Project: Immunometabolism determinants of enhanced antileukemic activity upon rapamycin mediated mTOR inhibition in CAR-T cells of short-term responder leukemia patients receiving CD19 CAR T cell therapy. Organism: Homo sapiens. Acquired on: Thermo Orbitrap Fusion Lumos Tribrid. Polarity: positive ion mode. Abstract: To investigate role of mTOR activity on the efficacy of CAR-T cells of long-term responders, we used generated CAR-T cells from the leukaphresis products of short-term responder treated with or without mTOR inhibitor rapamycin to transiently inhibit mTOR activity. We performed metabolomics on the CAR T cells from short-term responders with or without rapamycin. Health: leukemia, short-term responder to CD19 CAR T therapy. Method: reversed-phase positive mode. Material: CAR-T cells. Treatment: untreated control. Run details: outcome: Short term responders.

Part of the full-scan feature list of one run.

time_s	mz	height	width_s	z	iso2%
1006	445.2411	1.0e6	44	-	-
1006	393.2262	9.1e5	14	-	-
1006	475.2144	8.9e5	42	-	-
1006	287.1476	8.8e5	25	-	-
1006	587.3039	8.8e5	16	-	-
1006	527.2462	8.3e5	40	-	-
1006	419.1679	7.5e5	11	-	-
1006	886.5796	7.5e5	5	-	-
1006	686.4386	7.4e5	10	-	-
1006	299.0620	7.3e5	12	-	-
1006	302.1600	7.1e5	11	-	-
1006	376.1966	6.6e5	8	-	-
1006	500.2544	5.7e5	4	-	-
1006	281.1365	1.8e6	41	-	-
1006	401.1783	1.6e6	37	-	-
1006	395.2043	1.6e6	42	-	-
1006	998.2875	1.6e6	21	-	-
1006	385.2205	1.4e6	42	-	-
1006	413.2150	1.4e6	25	-	-
1006	194.1176	1.3e6	31	-	-
1006	459.2569	1.2e6	21	-	-
1006	531.2774	1.1e6	20	-	-
1006	535.2720	9.5e5	28	-	-
1006	471.2571	9.2e5	29	-	-
1006	591.2985	9.0e5	28	-	-
1006	312.1502	8.5e5	31	-	-
1006	455.2636	8.2e5	11	-	-
1006	153.0547	7.5e5	7	-	-
1006	403.1727	7.4e5	15	-	-
1006	335.1467	6.8e5	27	-	-
1006	513.2302	6.4e5	14	-	-
1006	457.1841	5.8e5	10	-	-
1006	537.3038	5.0e5	6	-	-
1007	309.1684	1.7e6	37	-	-
1007	357.1894	1.1e6	24	-	-
1007	467.2251	9.3e5	41	-	-
1007	615.3352	8.3e5	17	-	-
1007	774.5411	8.1e5	5	-	-
1007	349.1993	7.9e5	11	-	-
1007	517.4230	7.5e5	8	-	-
1007	597.3245	7.3e5	17	-	-
1007	356.0701	7.3e5	21	-	-
1007	459.2002	6.4e5	14	-	-
1007	439.2688	6.1e5	7	-	-
1007	583.3451	5.7e5	6	-	-
1007	422.2752	5.6e5	4	-	-
1007	237.1851	5.6e5	17	-	-
1007	149.6026	5.3e5	6	-	-
1007	345.1309	2.1e6	21	-	-
1007	724.5272	2.0e6	18	-	-
1007	327.1416	1.8e6	36	-	-
1007	339.1414	1.7e6	38	-	-
1007	497.2723	1.6e6	41	-	-
1007	541.2984	1.2e6	27	-	-
1007	371.1674	1.2e6	37	-	-
1007	401.1572	1.0e6	15	-	-
1007	369.1519	1.0e6	38	-	-
1007	339.2158	6.2e5	14	-	-
1007	437.2543	5.8e5	2	-	-
1007	629.5483	5.5e5	4	-	-
1007	733.5574	5.5e5	10	-	-
1007	147.1168	5.2e5	3	-	-
1008	429.0888	1.8e6	10	-	-
1008	809.5872	1.7e6	25	-	-
1008	503.1075	1.2e6	10	-	-
1008	285.1313	1.2e6	24	-	-
1008	575.3037	1.1e6	43	-	-
1008	429.2096	1.1e6	35	-	-
1008	783.1867	1.0e6	7	-	-
1008	479.2249	9.8e5	11	-	-
1008	237.1104	9.5e5	28	-	-
1008	750.5431	9.3e5	17	-	-
1008	443.2625	9.2e5	32	-	-
1008	372.1016	8.5e5	8	-	-
1008	553.2988	8.5e5	38	-	-
1008	248.0590	8.4e5	11	-	-
1008	196.0968	6.2e5	4	-	-
1008	583.3095	6.2e5	6	-	-
1008	718.5374	6.0e5	15	-	-
1009	756.5536	1.6e6	22	-	-
1009	283.1539	1.6e6	125	-	-
1009	469.2408	1.4e6	39	-	-
1009	569.2931	8.4e5	39	-	-
1009	417.3706	7.3e5	8	-	-
1009	695.4429	7.2e5	10	-	-
1009	428.2333	6.7e5	7	-	-
1009	213.1485	6.5e5	14	-	-
1009	166.0976	6.0e5	14	-	-
1009	192.1019	5.9e5	8	-	-
1009	191.1067	5.6e5	5	-	-
1009	315.1800	5.4e5	12	-	-
1009	768.5539	5.4e5	5	-	-
1009	781.1872	1.2e6	9	-	-
1009	385.1622	9.4e5	10	-	-
1009	741.1951	9.2e5	9	-	-
1009	426.2182	7.9e5	28	-	-
1009	797.1614	7.7e5	7	-	-
1009	475.2512	7.3e5	16	-	-
1009	469.2041	6.9e5	40	-	-
1009	341.1364	6.8e5	10	-	-
